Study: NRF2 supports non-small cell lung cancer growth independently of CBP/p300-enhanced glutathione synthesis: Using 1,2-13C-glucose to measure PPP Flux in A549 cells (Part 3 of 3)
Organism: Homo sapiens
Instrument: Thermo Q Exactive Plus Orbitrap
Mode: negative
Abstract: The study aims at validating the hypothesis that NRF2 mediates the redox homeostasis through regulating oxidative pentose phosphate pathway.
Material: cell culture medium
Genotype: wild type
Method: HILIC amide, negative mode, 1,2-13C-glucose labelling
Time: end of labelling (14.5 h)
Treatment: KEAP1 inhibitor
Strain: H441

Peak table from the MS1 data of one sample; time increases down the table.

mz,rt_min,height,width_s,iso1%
209.934,2.11,8.4e5,6,14
172.957,2.11,5.0e5,6,-
560.875,2.11,2.8e5,10,-
336.898,2.11,2.0e5,5,-
154.946,2.11,1.6e5,5,-
268.901,2.11,1.6e5,6,-
386.944,2.11,9.6e4,3,-
135.944,2.12,3.3e5,6,-
236.929,2.12,1.2e5,5,-
70.945,2.12,1.6e5,8,-
314.995,2.12,1.6e5,9,-
136.897,2.12,1.4e5,1,-
118.898,2.12,1.2e5,4,-
313.908,2.13,1.6e5,4,-
160.841,2.13,1.2e5,7,-
108.901,2.14,5.6e5,4,-
156.944,2.14,1.2e5,5,-
154.868,2.14,8.0e4,4,-
348.869,2.14,9.6e5,7,-
329.922,2.14,2.8e5,4,-
136.897,2.14,1.8e5,1,-
197.807,2.14,1.2e5,5,-
118.898,2.14,1.0e5,5,-
250.981,2.15,3.9e5,7,-
155.865,2.15,3.9e5,9,-
125.899,2.15,1.7e5,7,-
132.953,2.15,3.4e5,9,-
471.943,2.15,3.3e5,8,-
257.924,2.15,1.2e5,3,-
334.912,2.15,7.3e4,4,-
144.869,2.15,1.2e6,3,-
132.867,2.15,9.7e5,8,-
137.891,2.15,9.4e5,1,-
180.839,2.15,7.6e5,8,-
312.908,2.15,6.2e5,5,-
134.864,2.15,5.2e5,8,-
258.921,2.15,4.2e5,4,-
252.978,2.15,1.6e5,7,-
367.872,2.15,1.4e5,7,-
300.968,2.15,1.3e5,5,-
182.836,2.15,1.2e5,8,-
72.942,2.15,1.2e5,7,-
248.952,2.15,1.2e5,3,-
259.920,2.15,1.0e5,3,-
157.862,2.15,8.7e4,4,-
275.981,2.15,8.4e4,9,-
275.935,2.15,7.6e4,3,-
330.919,2.16,1.0e6,4,26
153.867,2.16,5.6e5,9,-
110.898,2.16,4.3e5,7,-
248.846,2.16,4.3e5,7,-
148.863,2.16,4.3e5,7,-
276.978,2.16,3.5e5,7,18
132.885,2.16,2.6e5,8,-
314.905,2.16,2.6e5,5,-
136.862,2.16,2.5e5,8,-
276.931,2.16,2.1e5,4,-
250.945,2.16,2.0e5,3,-
350.867,2.16,1.9e5,6,-
134.888,2.16,1.7e5,4,-
311.912,2.16,1.7e5,5,-
257.939,2.16,6.7e5,5,-
108.901,2.16,5.7e5,3,-
178.839,2.16,5.2e5,8,-
96.921,2.16,4.7e5,8,-
212.928,2.16,2.5e5,6,-
259.936,2.16,2.1e5,6,-
134.945,2.16,1.5e5,5,-
170.910,2.16,1.2e5,7,-
270.898,2.16,9.9e4,4,-
232.924,2.17,5.0e5,6,-
125.899,2.17,1.3e5,2,-
137.939,2.17,1.2e5,7,-
288.909,2.17,4.7e5,6,-
134.897,2.17,4.6e5,2,-
287.911,2.17,2.0e5,5,-
134.900,2.17,1.2e5,3,-
233.924,2.17,8.7e4,5,-
130.991,2.18,5.9e5,1,-
162.838,2.18,1.1e5,7,-
160.934,2.19,6.3e5,2,-
103.972,2.19,4.6e5,2,-
134.899,2.19,2.1e5,7,-
134.889,2.19,1.5e5,2,-
130.991,2.19,1.0e6,3,-
238.912,2.19,2.7e5,2,-
134.843,2.19,2.3e5,6,-
134.888,2.19,2.1e5,4,-
136.898,2.19,1.8e5,3,-
121.943,2.19,1.6e5,10,-
251.945,2.19,1.3e5,2,-
166.834,2.19,1.3e5,2,-
107.035,2.19,1.2e5,5,-
131.889,2.19,1.1e5,7,-
173.967,2.19,9.4e4,4,-
242.103,2.19,8.4e4,2,-
279.960,2.19,7.3e4,2,-
178.050,2.19,2.7e5,3,-
271.041,2.19,2.1e5,4,-
159.904,2.19,2.0e5,2,-
277.096,2.19,1.0e5,2,-
245.043,2.19,9.4e4,3,-
302.064,2.19,7.7e4,5,-
328.062,2.19,7.6e4,10,-
206.822,2.19,7.5e4,2,-
222.990,2.19,7.3e4,5,-
166.050,2.19,7.3e4,3,-
310.036,2.20,6.3e5,2,17
275.036,2.20,3.7e5,3,-
181.061,2.20,2.3e5,2,-
241.030,2.20,1.7e5,11,-
243.046,2.20,1.6e5,11,-
273.056,2.20,1.5e5,3,-
373.101,2.20,1.1e5,2,-
245.034,2.20,1.1e5,3,-
186.924,2.20,1.1e5,2,-
314.083,2.20,9.1e4,2,-
195.905,2.20,8.9e5,3,10
190.036,2.20,4.9e5,3,-
119.946,2.20,4.7e5,17,-
192.911,2.20,3.2e5,3,-
301.051,2.20,2.7e5,3,-
196.902,2.20,2.7e5,2,-
191.049,2.20,1.9e5,2,-
327.067,2.20,1.5e5,3,-
293.176,2.20,1.5e5,3,-
187.046,2.20,1.4e5,2,-
357.239,2.20,1.3e5,2,-
192.033,2.20,1.2e5,4,-
255.822,2.20,1.1e5,2,-
258.046,2.20,9.8e4,11,-
259.050,2.20,8.7e4,2,-
187.060,2.20,8.5e4,3,-
346.260,2.20,8.4e4,2,-
309.101,2.20,7.9e4,5,-
144.040,2.20,7.5e4,6,-
165.066,2.20,7.5e4,5,-
201.076,2.20,7.3e4,3,-
257.819,2.21,1.2e5,2,-
273.038,2.21,8.8e4,5,-
125.899,2.22,9.6e4,3,-
213.879,2.22,1.7e5,2,-
237.952,2.22,9.7e4,3,-
249.100,2.23,3.9e5,4,-
337.906,2.23,4.5e5,60,-
161.913,2.23,2.3e5,7,-
127.050,2.23,7.6e4,3,-
132.056,2.23,7.4e4,2,-
130.991,2.24,9.4e5,2,-
94.924,2.24,1.4e5,1,-
287.984,2.24,8.5e4,12,-
98.023,2.26,9.8e5,3,-
117.927,2.26,6.8e5,9,-
248.846,2.26,3.8e5,4,-
100.932,2.26,1.4e5,11,-
125.899,2.26,9.4e4,3,-
140.985,2.26,3.0e5,10,-
248.952,2.26,1.3e5,20,-
116.933,2.27,1.6e5,2,-
194.855,2.27,7.7e4,7,-
339.904,2.27,2.2e5,22,-
243.160,2.28,1.1e5,6,-
107.035,2.28,1.6e5,3,-
390.847,2.29,1.3e5,7,-
130.991,2.29,9.8e5,7,-
249.100,2.29,4.1e5,5,-
383.881,2.29,2.6e5,26,-
116.933,2.29,1.7e5,2,-
118.029,2.29,1.2e5,2,-
392.846,2.30,1.3e5,7,-
106.040,2.30,1.1e6,1,-
125.899,2.30,7.5e4,1,-
149.993,2.31,1.4e5,13,-
209.948,2.31,8.7e4,2,-
381.881,2.31,2.7e5,31,-
223.019,2.31,1.2e5,14,-
351.221,2.32,7.4e4,9,-
248.846,2.33,3.6e5,6,-
116.933,2.34,2.0e5,2,-
98.023,2.34,7.8e5,2,-
124.050,2.36,1.0e5,2,-
125.899,2.36,9.5e4,2,-
253.074,2.36,9.1e4,23,-
116.933,2.37,1.8e5,2,-
112.050,2.37,4.0e5,4,-
98.023,2.37,9.9e5,4,-
135.970,2.37,7.7e5,42,-
249.100,2.37,3.9e5,5,-
140.985,2.37,3.0e5,10,-
91.029,2.38,6.4e5,11,-
116.971,2.38,8.8e4,5,-
294.982,2.38,7.4e4,17,-
130.991,2.39,8.6e5,3,-
116.933,2.39,1.7e5,1,-
60.019,2.40,1.7e5,3,-
153.029,2.40,1.1e5,14,-
216.981,2.41,2.6e5,4,-
116.933,2.41,2.0e5,2,-
222.090,2.41,1.2e5,3,-
286.039,2.41,8.0e4,2,-
